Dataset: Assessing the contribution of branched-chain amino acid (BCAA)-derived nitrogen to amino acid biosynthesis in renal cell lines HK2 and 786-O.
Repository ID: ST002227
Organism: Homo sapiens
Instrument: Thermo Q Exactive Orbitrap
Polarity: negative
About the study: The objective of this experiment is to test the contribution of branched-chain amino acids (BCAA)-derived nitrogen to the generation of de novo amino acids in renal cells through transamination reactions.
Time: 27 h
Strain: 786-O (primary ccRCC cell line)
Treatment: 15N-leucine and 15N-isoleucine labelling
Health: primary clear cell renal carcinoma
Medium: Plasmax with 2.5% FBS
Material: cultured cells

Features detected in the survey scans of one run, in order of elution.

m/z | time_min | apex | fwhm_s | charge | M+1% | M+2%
93.019 | 17.84 | 1.1e5 | 17 | - | - | -
200.903 | 17.86 | 1.4e5 | 13 | - | - | -
254.862 | 17.86 | 9.7e4 | 10 | - | - | -
238.888 | 17.88 | 5.0e5 | 23 | - | - | -
194.868 | 17.88 | 1.6e5 | 79 | - | - | -
118.963 | 17.88 | 9.5e4 | 17 | - | - | -
123.902 | 17.90 | 6.8e5 | 12 | - | - | -
172.916 | 17.90 | 5.4e5 | 22 | - | - | -
138.019 | 17.90 | 5.1e5 | 37 | - | - | -
84.009 | 17.95 | 6.3e5 | 15 | - | - | -
117.955 | 17.95 | 8.9e4 | 13 | - | - | -
96.969 | 17.97 | 9.6e5 | 4 | - | - | -
116.928 | 17.97 | 5.3e5 | 13 | - | - | -
125.900 | 17.97 | 2.6e5 | 19 | - | - | -
150.962 | 17.97 | 9.4e4 | 14 | - | - | -
118.951 | 17.99 | 1.4e5 | 52 | - | - | -
121.029 | 18.03 | 5.6e5 | 19 | - | - | -
136.962 | 18.03 | 8.8e4 | 55 | - | - | -
107.934 | 18.05 | 4.2e5 | 5 | - | - | -
94.993 | 18.09 | 1.0e6 | 9 | - | - | -
134.985 | 18.14 | 1.4e5 | 78 | - | - | -
139.975 | 18.18 | 6.6e5 | 21 | - | - | -
78.959 | 18.18 | 9.1e4 | 194 | - | - | -
143.107 | 18.22 | 1.0e6 | 28 | - | - | -
101.981 | 18.22 | 2.5e5 | 87 | - | - | -
95.980 | 18.24 | 2.6e5 | 47 | - | - | -
347.885 | 18.24 | 1.0e5 | 38 | - | - | -
123.902 | 18.31 | 6.2e5 | 27 | - | - | -
367.881 | 18.31 | 8.6e4 | 27 | - | - | -
107.934 | 18.33 | 4.0e5 | 64 | - | - | -
140.978 | 18.35 | 1.0e6 | 10 | - | - | -
397.859 | 18.37 | 8.7e4 | 63 | - | - | -
125.900 | 18.39 | 2.4e5 | 51 | - | - | -
146.966 | 18.45 | 3.5e5 | 20 | - | - | -
95.980 | 18.45 | 2.8e5 | 12 | - | - | -
172.957 | 18.48 | 1.0e6 | 23 | - | - | -
84.009 | 18.48 | 6.2e5 | 59 | - | - | -
121.029 | 18.48 | 6.0e5 | 19 | - | - | -
120.972 | 18.52 | 2.6e5 | 47 | - | - | -
364.873 | 18.54 | 8.6e4 | 51 | - | - | -
121.029 | 18.56 | 6.1e5 | 5 | - | - | -
143.107 | 18.58 | 1.0e6 | 9 | - | - | -
291.895 | 18.58 | 8.7e4 | 108 | - | - | -
95.980 | 18.63 | 2.8e5 | 13 | - | - | -
76.970 | 18.63 | 1.8e5 | 36 | - | - | -
143.107 | 18.69 | 9.7e5 | 8 | - | - | -
121.029 | 18.71 | 6.3e5 | 15 | - | - | -
123.902 | 18.71 | 4.7e5 | 5 | - | - | -
115.003 | 18.77 | 8.6e4 | 6 | - | - | -
120.972 | 18.80 | 2.7e5 | 22 | - | - | -
115.040 | 18.80 | 2.0e5 | 15 | - | - | -
76.970 | 18.82 | 1.9e5 | 5 | - | - | -
143.915 | 18.82 | 1.6e5 | 77 | - | - | -
123.902 | 18.84 | 5.4e5 | 13 | - | - | -
96.009 | 18.88 | 1.6e5 | 112 | - | - | -
138.019 | 18.92 | 4.5e5 | 65 | - | - | -
115.040 | 18.95 | 2.0e5 | 31 | - | - | -
143.107 | 18.97 | 1.0e6 | 17 | - | - | -
121.029 | 18.99 | 5.9e5 | 10 | - | - | -
80.917 | 19.01 | 2.1e5 | 56 | - | - | -
129.092 | 19.03 | 4.7e5 | 8 | - | - | -
76.970 | 19.03 | 1.8e5 | 21 | - | - | -
123.902 | 19.05 | 4.7e5 | 22 | - | - | -
125.900 | 19.05 | 1.9e5 | 8 | - | - | -
144.975 | 19.08 | 9.7e5 | 36 | - | - | -
80.917 | 19.08 | 1.7e5 | 38 | - | - | -
78.919 | 19.08 | 1.5e5 | 74 | - | - | -
143.107 | 19.14 | 9.7e5 | 22 | - | - | -
146.966 | 19.14 | 6.9e5 | 45 | - | - | -
120.972 | 19.14 | 2.9e5 | 14 | - | - | -
105.936 | 19.20 | 5.7e5 | 5 | - | - | -
125.900 | 19.20 | 1.6e5 | 30 | - | - | -
128.035 | 19.25 | 1.0e5 | 170 | - | - | -
84.009 | 19.27 | 5.5e5 | 40 | - | - | -
80.012 | 19.27 | 2.2e5 | 25 | - | - | -
105.936 | 19.36 | 5.5e5 | 25 | - | - | -
123.902 | 19.36 | 4.5e5 | 10 | - | - | -
76.970 | 19.40 | 1.9e5 | 23 | - | - | -
107.934 | 19.44 | 2.7e5 | 56 | - | - | -
172.957 | 19.48 | 9.9e5 | 8 | - | - | -
156.943 | 19.50 | 9.5e5 | 18 | - | - | -
115.040 | 19.53 | 2.0e5 | 25 | - | - | -
146.966 | 19.55 | 6.0e5 | 81 | - | - | -
120.972 | 19.55 | 3.5e5 | 25 | - | - | -
123.902 | 19.59 | 4.5e5 | 31 | - | - | -
143.915 | 19.59 | 1.4e5 | 21 | - | - | -
80.012 | 19.61 | 1.8e5 | 100 | - | - | -
144.975 | 19.68 | 7.2e5 | 39 | - | - | -
125.900 | 19.68 | 1.5e5 | 20 | - | - | -
105.936 | 19.79 | 5.7e5 | 16 | - | - | -
120.972 | 19.79 | 3.3e5 | 9 | - | - | -
143.107 | 19.83 | 9.6e5 | 30 | - | - | -
125.900 | 19.90 | 1.5e5 | 36 | - | - | -
120.066 | 19.90 | 1.2e5 | 160 | - | - | -
143.107 | 19.92 | 9.5e5 | 10 | - | - | -
156.943 | 19.92 | 8.7e5 | 12 | - | - | -
84.009 | 19.92 | 5.1e5 | 9 | - | - | -
80.917 | 19.92 | 1.9e5 | 17 | - | - | -
140.919 | 19.92 | 1.4e5 | 93 | - | - | -
105.936 | 20.00 | 5.0e5 | 12 | - | - | -
95.980 | 20.00 | 2.6e5 | 13 | - | - | -
140.919 | 20.00 | 1.4e5 | 5 | - | - | -
143.107 | 20.11 | 9.6e5 | 10 | - | - | -
138.019 | 20.11 | 4.3e5 | 61 | - | - | -
123.902 | 20.11 | 4.2e5 | 12 | - | - | -
107.934 | 20.11 | 2.6e5 | 14 | - | - | -
76.970 | 20.18 | 1.8e5 | 38 | - | - | -
105.936 | 20.20 | 4.8e5 | 5 | - | - | -
288.886 | 20.20 | 9.9e4 | 262 | - | - | -
156.943 | 20.24 | 9.1e5 | 18 | - | - | -
115.040 | 20.24 | 1.9e5 | 12 | - | - | -
118.009 | 20.24 | 1.3e5 | 223 | - | - | -
80.917 | 20.26 | 2.0e5 | 22 | - | - | -
93.001 | 20.28 | 2.8e5 | 236 | - | - | -
143.915 | 20.28 | 1.7e5 | 41 | - | - | -
121.029 | 20.31 | 5.9e5 | 70 | - | - | -
143.107 | 20.33 | 9.7e5 | 8 | - | - | -
129.092 | 20.33 | 4.9e5 | 75 | - | - | -
156.943 | 20.35 | 9.5e5 | 13 | - | - | -
144.975 | 20.35 | 8.7e5 | 15 | - | - | -
195.905 | 20.35 | 5.4e5 | 101 | 1 | 8 | -
122.967 | 20.35 | 3.4e5 | 42 | - | - | -
117.928 | 20.35 | 3.2e5 | 57 | 1 | 8 | -
192.911 | 20.35 | 1.8e5 | 50 | - | - | -
196.903 | 20.35 | 1.5e5 | 45 | - | - | -
114.934 | 20.35 | 1.4e5 | 61 | - | - | -
99.926 | 20.35 | 1.2e5 | 192 | - | - | -
120.972 | 20.37 | 3.9e5 | 31 | - | - | -
84.009 | 20.39 | 5.1e5 | 31 | - | - | -
105.936 | 20.39 | 5.0e5 | 18 | - | - | -
123.902 | 20.39 | 4.2e5 | 32 | - | - | -
76.970 | 20.39 | 1.8e5 | 27 | - | - | -
140.919 | 20.39 | 1.5e5 | 39 | - | - | -
89.024 | 20.41 | 2.2e5 | 49 | - | - | -
125.900 | 20.41 | 1.3e5 | 16 | - | - | -
138.019 | 20.46 | 3.9e5 | 15 | - | - | -
143.107 | 20.50 | 9.6e5 | 13 | - | - | -
156.943 | 20.52 | 8.7e5 | 13 | - | - | -
164.939 | 20.52 | 9.7e4 | 134 | - | - | -
168.961 | 20.58 | 1.1e5 | 111 | - | - | -
96.960 | 20.61 | 9.2e4 | 214 | - | - | -
143.107 | 20.63 | 9.4e5 | 8 | - | - | -
121.029 | 20.63 | 6.0e5 | 24 | - | - | -
256.890 | 20.65 | 1.1e5 | 124 | - | - | -
154.959 | 20.65 | 9.3e4 | 156 | - | - | -
144.975 | 20.69 | 6.1e5 | 27 | - | - | -
172.970 | 20.69 | 1.9e5 | 170 | - | - | -
191.019 | 20.69 | 1.5e5 | 185 | - | - | -
105.936 | 20.71 | 4.8e5 | 24 | - | - | -
95.980 | 20.71 | 2.7e5 | 21 | - | - | -
101.024 | 20.71 | 1.7e5 | 15 | - | - | -
143.107 | 20.73 | 9.4e5 | 13 | - | - | -
140.919 | 20.73 | 1.3e5 | 5 | - | - | -
84.009 | 20.76 | 4.4e5 | 6 | - | - | -
125.900 | 20.78 | 1.5e5 | 15 | - | - | -
120.972 | 20.80 | 3.8e5 | 10 | - | - | -
138.019 | 20.82 | 4.0e5 | 21 | - | - | -
134.961 | 20.82 | 2.7e5 | 204 | - | - | -
165.019 | 20.82 | 2.5e5 | 221 | - | - | -
115.040 | 20.91 | 1.9e5 | 45 | - | - | -
76.970 | 20.91 | 1.6e5 | 10 | - | - | -
138.019 | 20.95 | 3.8e5 | 6 | - | - | -
143.107 | 20.99 | 9.4e5 | 6 | - | - | -
84.009 | 20.99 | 5.1e5 | 21 | - | - | -
78.919 | 20.99 | 1.7e5 | 45 | - | - | -
76.970 | 21.01 | 1.9e5 | 5 | - | - | -
125.900 | 21.01 | 1.5e5 | 16 | - | - | -
105.936 | 21.08 | 6.0e5 | 13 | - | - | -
146.966 | 21.08 | 5.6e5 | 8 | - | - | -
95.980 | 21.10 | 2.8e5 | 21 | - | - | -
76.970 | 21.10 | 1.7e5 | 5 | - | - | -
96.969 | 21.12 | 7.6e5 | 14 | - | - | -
78.919 | 21.12 | 2.0e5 | 8 | - | - | -
140.919 | 21.12 | 1.8e5 | 106 | - | - | -
115.040 | 21.14 | 1.9e5 | 203 | - | - | -
80.917 | 21.18 | 2.7e5 | 114 | - | - | -
76.970 | 21.21 | 1.7e5 | 16 | - | - | -
143.107 | 21.23 | 9.7e5 | 18 | - | - | -
78.919 | 21.25 | 2.2e5 | 10 | - | - | -
272.883 | 21.25 | 1.4e5 | 57 | - | - | -
107.934 | 21.34 | 4.4e5 | 31 | - | - | -
95.980 | 21.34 | 2.6e5 | 8 | - | - | -
235.121 | 21.34 | 9.2e4 | 25 | - | - | -
121.029 | 21.38 | 5.9e5 | 41 | - | - | -
116.928 | 21.40 | 1.0e6 | 23 | - | - | -
144.975 | 21.40 | 6.1e5 | 32 | - | - | -
78.919 | 21.42 | 2.2e5 | 14 | - | - | -
142.917 | 21.42 | 1.8e5 | 194 | - | - | -
143.107 | 21.47 | 1.0e6 | 16 | - | - | -
76.970 | 21.47 | 1.5e5 | 5 | - | - | -
80.012 | 21.47 | 1.5e5 | 22 | - | - | -
125.900 | 21.51 | 2.8e5 | 36 | - | - | -
129.092 | 21.55 | 5.2e5 | 44 | - | - | -
96.969 | 21.59 | 5.4e5 | 9 | - | - | -
93.001 | 21.59 | 2.3e5 | 55 | - | - | -
76.970 | 21.62 | 1.7e5 | 9 | - | - | -
143.107 | 21.64 | 1.0e6 | 5 | - | - | -
138.019 | 21.64 | 4.4e5 | 65 | - | - | -
121.029 | 21.75 | 5.7e5 | 23 | - | - | -
76.970 | 21.75 | 1.6e5 | 10 | - | - | -
